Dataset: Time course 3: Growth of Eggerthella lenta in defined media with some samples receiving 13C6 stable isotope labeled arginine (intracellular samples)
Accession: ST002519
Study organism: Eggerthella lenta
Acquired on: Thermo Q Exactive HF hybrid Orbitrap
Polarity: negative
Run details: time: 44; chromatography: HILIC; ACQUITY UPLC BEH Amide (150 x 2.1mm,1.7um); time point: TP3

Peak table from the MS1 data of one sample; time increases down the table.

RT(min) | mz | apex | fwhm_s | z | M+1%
6.88 | 548.767 | 1.9e5 | 9 | 1 | 9
6.88 | 90.988 | 5.1e4 | 14 | - | -
6.88 | 91.020 | 4.4e4 | 9 | - | -
6.88 | 129.373 | 2.9e4 | 4 | - | -
6.88 | 128.549 | 2.5e4 | 4 | - | -
6.88 | 130.931 | 2.5e4 | 5 | - | -
6.88 | 552.764 | 2.2e4 | 7 | - | -
6.88 | 116.996 | 1.8e4 | 9 | - | -
6.88 | 144.045 | 1.7e4 | 15 | - | -
6.88 | 137.024 | 1.7e4 | 7 | - | -
6.88 | 118.030 | 1.4e4 | 5 | - | -
6.89 | 634.727 | 6.2e4 | 9 | - | -
6.89 | 718.689 | 5.6e4 | 6 | 1 | 17
6.89 | 802.651 | 5.3e4 | 6 | 1 | 21
6.89 | 801.652 | 3.8e4 | 5 | - | -
6.89 | 758.671 | 2.7e4 | 5 | - | -
6.89 | 207.051 | 1.5e4 | 31 | - | -
6.90 | 465.809 | 1.8e4 | 9 | - | -
6.90 | 384.840 | 1.8e4 | 9 | - | -
6.93 | 454.777 | 2.4e4 | 8 | - | -
6.94 | 214.049 | 8.3e4 | 5 | - | -
6.94 | 370.815 | 4.4e4 | 8 | - | -
6.94 | 491.194 | 3.8e4 | 3 | - | -
6.94 | 490.067 | 2.6e4 | 3 | - | -
6.94 | 103.920 | 2.4e4 | 3 | - | -
6.94 | 299.138 | 2.2e4 | 3 | - | -
6.94 | 372.813 | 2.1e4 | 8 | - | -
6.94 | 538.738 | 1.8e4 | 8 | - | -
6.94 | 316.109 | 1.5e4 | 3 | - | -
6.94 | 456.775 | 1.5e4 | 9 | - | -
6.96 | 360.099 | 1.6e5 | 4 | 1 | 17
6.96 | 186.023 | 1.0e5 | 5 | - | -
6.96 | 213.010 | 9.7e4 | 5 | - | -
6.96 | 275.010 | 7.5e4 | 5 | - | -
6.96 | 321.016 | 4.5e4 | 5 | - | -
6.96 | 165.023 | 4.4e4 | 8 | - | -
6.96 | 286.854 | 4.0e4 | 9 | - | -
6.96 | 288.851 | 2.2e4 | 8 | - | -
6.96 | 293.176 | 2.1e4 | 5 | - | -
6.96 | 404.109 | 1.9e4 | 3 | - | -
6.96 | 87.925 | 1.9e4 | 3 | - | -
6.96 | 231.013 | 1.8e4 | 4 | - | -
6.96 | 228.018 | 1.4e4 | 4 | - | -
6.96 | 317.021 | 1.4e4 | 5 | - | -
6.97 | 101.934 | 1.6e5 | 3 | - | -
6.97 | 98.939 | 8.8e4 | 5 | - | -
6.98 | 132.013 | 1.2e5 | 9 | 1 | 6
6.98 | 128.072 | 1.5e4 | 10 | - | -
6.98 | 406.769 | 1.4e4 | 7 | - | -
6.99 | 102.932 | 6.3e4 | 6 | - | -
6.99 | 115.929 | 1.3e4 | 5 | - | -
7.01 | 280.909 | 2.2e4 | 14 | - | -
7.01 | 368.813 | 2.0e4 | 10 | - | -
7.01 | 490.731 | 1.3e4 | 8 | - | -
7.02 | 200.890 | 6.9e4 | 12 | - | -
7.02 | 358.852 | 6.1e4 | 9 | - | -
7.02 | 145.950 | 5.7e4 | 9 | - | -
7.02 | 91.019 | 5.1e4 | 15 | - | -
7.02 | 442.813 | 3.1e4 | 10 | - | -
7.02 | 180.931 | 1.7e4 | 18 | - | -
7.02 | 444.813 | 1.5e4 | 6 | - | -
7.02 | 364.870 | 1.5e4 | 10 | - | -
7.03 | 132.868 | 8.1e4 | 7 | - | -
7.03 | 134.865 | 6.7e4 | 7 | - | -
7.03 | 136.863 | 3.0e4 | 7 | - | -
7.03 | 215.974 | 2.6e4 | 8 | - | -
7.03 | 284.852 | 1.4e4 | 8 | - | -
7.03 | 141.031 | 1.3e4 | 10 | - | -
7.05 | 200.093 | 1.3e4 | 16 | - | -
7.07 | 328.810 | 1.1e5 | 6 | 1 | 19
7.07 | 162.940 | 3.1e4 | 7 | - | -
7.07 | 360.852 | 2.5e4 | 6 | - | -
7.07 | 276.890 | 2.2e4 | 7 | - | -
7.07 | 190.861 | 2.1e4 | 13 | - | -
7.07 | 348.822 | 1.3e4 | 9 | - | -
7.07 | 362.848 | 1.3e4 | 5 | - | -
7.08 | 100.914 | 8.8e4 | 7 | - | -
7.08 | 144.890 | 7.3e4 | 7 | - | -
7.08 | 165.894 | 6.6e4 | 4 | - | -
7.08 | 116.905 | 3.5e4 | 6 | - | -
7.08 | 215.869 | 2.4e4 | 4 | - | -
7.08 | 162.839 | 2.2e4 | 4 | - | -
7.08 | 126.881 | 1.8e4 | 4 | - | -
7.08 | 135.921 | 1.4e4 | 7 | - | -
7.08 | 338.860 | 1.3e4 | 4 | - | -
7.09 | 265.851 | 3.3e4 | 4 | - | -
7.09 | 170.871 | 2.9e4 | 17 | - | -
7.09 | 217.880 | 2.7e4 | 16 | - | -
7.09 | 160.842 | 2.4e4 | 5 | - | -
7.09 | 196.947 | 1.7e4 | 22 | - | -
7.10 | 144.955 | 1.1e5 | 8 | - | -
7.10 | 156.030 | 1.6e4 | 31 | - | -
7.10 | 174.930 | 1.4e4 | 33 | - | -
7.10 | 159.066 | 1.3e4 | 11 | - | -
7.12 | 130.051 | 1.7e5 | 10 | - | -
7.12 | 129.936 | 1.6e5 | 28 | - | -
7.12 | 174.926 | 9.0e4 | 31 | - | -
7.12 | 100.927 | 6.8e4 | 5 | - | -
7.12 | 105.989 | 6.3e4 | 11 | - | -
7.12 | 144.916 | 4.7e4 | 9 | - | -
7.12 | 129.019 | 4.3e4 | 20 | - | -
7.12 | 321.016 | 4.0e4 | 4 | - | -
7.12 | 83.931 | 3.6e4 | 26 | - | -
7.12 | 180.067 | 3.1e4 | 3 | - | -
7.12 | 225.898 | 2.7e4 | 15 | - | -
7.12 | 255.927 | 2.5e4 | 7 | - | -
7.12 | 140.986 | 2.3e4 | 14 | - | -
7.12 | 130.937 | 2.0e4 | 10 | - | -
7.12 | 101.941 | 1.8e4 | 23 | - | -
7.12 | 362.876 | 1.7e4 | 5 | - | -
7.12 | 172.868 | 1.7e4 | 18 | - | -
7.12 | 86.000 | 1.6e4 | 14 | - | -
7.12 | 265.956 | 1.6e4 | 11 | - | -
7.12 | 128.009 | 1.6e4 | 8 | - | -
7.12 | 208.935 | 1.6e4 | 5 | - | -
7.12 | 173.886 | 1.4e4 | 6 | - | -
7.12 | 142.944 | 1.3e4 | 3 | - | -
7.12 | 215.010 | 1.3e4 | 9 | - | -
7.13 | 115.899 | 1.9e5 | 3 | - | -
7.13 | 118.924 | 1.9e5 | 33 | - | -
7.13 | 186.023 | 1.5e5 | 3 | - | -
7.13 | 100.916 | 1.5e5 | 3 | - | -
7.13 | 118.927 | 1.2e5 | 31 | - | -
7.13 | 144.892 | 1.1e5 | 3 | - | -
7.13 | 275.010 | 7.4e4 | 3 | - | -
7.13 | 202.929 | 6.5e4 | 20 | - | -
7.13 | 236.953 | 6.1e4 | 4 | - | -
7.13 | 171.947 | 6.0e4 | 5 | - | -
7.13 | 363.108 | 5.5e4 | 3 | - | -
7.13 | 248.987 | 5.3e4 | 3 | - | -
7.13 | 188.942 | 4.8e4 | 4 | - | -
7.13 | 214.935 | 4.7e4 | 4 | - | -
7.13 | 190.889 | 3.5e4 | 6 | - | -
7.13 | 219.950 | 3.4e4 | 4 | - | -
7.13 | 272.821 | 3.2e4 | 16 | - | -
7.13 | 317.021 | 3.1e4 | 3 | - | -
7.13 | 308.998 | 3.1e4 | 3 | - | -
7.13 | 168.981 | 2.9e4 | 5 | - | -
7.13 | 360.099 | 2.9e4 | 3 | - | -
7.13 | 175.925 | 2.8e4 | 22 | - | -
7.13 | 265.989 | 2.7e4 | 6 | - | -
7.13 | 144.932 | 2.6e4 | 6 | - | -
7.13 | 280.014 | 2.4e4 | 8 | - | -
7.13 | 315.938 | 2.2e4 | 7 | - | -
7.13 | 184.890 | 2.2e4 | 8 | - | -
7.13 | 248.922 | 2.1e4 | 4 | - | -
7.13 | 84.939 | 2.0e4 | 6 | - | -
7.13 | 365.103 | 1.7e4 | 4 | - | -
7.13 | 447.069 | 1.7e4 | 4 | - | -
7.13 | 274.023 | 1.7e4 | 3 | - | -
7.13 | 189.889 | 1.6e4 | 3 | - | -
7.13 | 370.998 | 1.5e4 | 3 | - | -
7.14 | 135.895 | 1.8e5 | 8 | - | -
7.14 | 229.937 | 1.1e5 | 5 | - | -
7.14 | 100.926 | 7.1e4 | 3 | - | -
7.14 | 100.930 | 6.1e4 | 6 | - | -
7.14 | 233.930 | 5.7e4 | 6 | - | -
7.14 | 94.981 | 4.9e4 | 6 | - | -
7.14 | 274.891 | 4.1e4 | 36 | - | -
7.14 | 186.934 | 2.6e4 | 7 | - | -
7.14 | 119.924 | 2.3e4 | 16 | - | -
7.14 | 158.939 | 2.1e4 | 14 | - | -
7.14 | 192.891 | 1.6e4 | 6 | - | -
7.14 | 216.945 | 1.3e4 | 6 | - | -
7.15 | 115.913 | 3.9e4 | 10 | - | -
7.15 | 183.934 | 3.1e4 | 22 | - | -
7.15 | 115.930 | 3.1e4 | 8 | - | -
7.15 | 144.912 | 2.1e4 | 15 | - | -
7.15 | 74.025 | 1.3e4 | 19 | - | -
7.16 | 115.943 | 1.7e5 | 3 | - | -
7.16 | 100.952 | 1.5e5 | 3 | - | -
7.16 | 115.897 | 1.4e5 | 11 | - | -
7.16 | 100.914 | 1.3e5 | 3 | - | -
7.16 | 144.890 | 8.7e4 | 3 | - | -
7.16 | 101.914 | 1.3e4 | 10 | - | -
7.17 | 101.220 | 1.3e4 | 9 | - | -
7.20 | 164.898 | 3.0e4 | 13 | - | -
7.20 | 116.898 | 2.3e4 | 15 | - | -
7.20 | 326.816 | 1.7e4 | 9 | - | -
7.20 | 217.866 | 1.4e4 | 8 | - | -
7.21 | 144.891 | 1.3e5 | 13 | - | -
7.21 | 115.916 | 7.3e4 | 10 | - | -
7.21 | 144.917 | 5.5e4 | 11 | - | -
7.21 | 178.903 | 2.9e4 | 30 | - | -
7.21 | 116.996 | 2.6e4 | 13 | - | -
7.21 | 128.009 | 2.1e4 | 26 | - | -
7.21 | 182.897 | 2.0e4 | 12 | - | -
7.21 | 145.891 | 1.4e4 | 26 | - | -
7.21 | 90.988 | 4.2e4 | 12 | - | -
7.21 | 121.905 | 2.4e4 | 14 | - | -
7.21 | 261.893 | 2.1e4 | 10 | - | -
7.21 | 170.833 | 1.9e4 | 14 | - | -
7.21 | 115.570 | 1.8e4 | 15 | - | -
7.21 | 116.273 | 1.7e4 | 15 | - | -
7.21 | 101.936 | 1.6e4 | 10 | - | -
7.21 | 300.816 | 1.5e4 | 10 | - | -
7.23 | 115.898 | 1.9e5 | 7 | 1 | 10
7.23 | 135.895 | 1.6e5 | 22 | 1 | 7
7.23 | 115.943 | 1.6e5 | 3 | - | -
7.23 | 100.951 | 1.2e5 | 3 | - | -
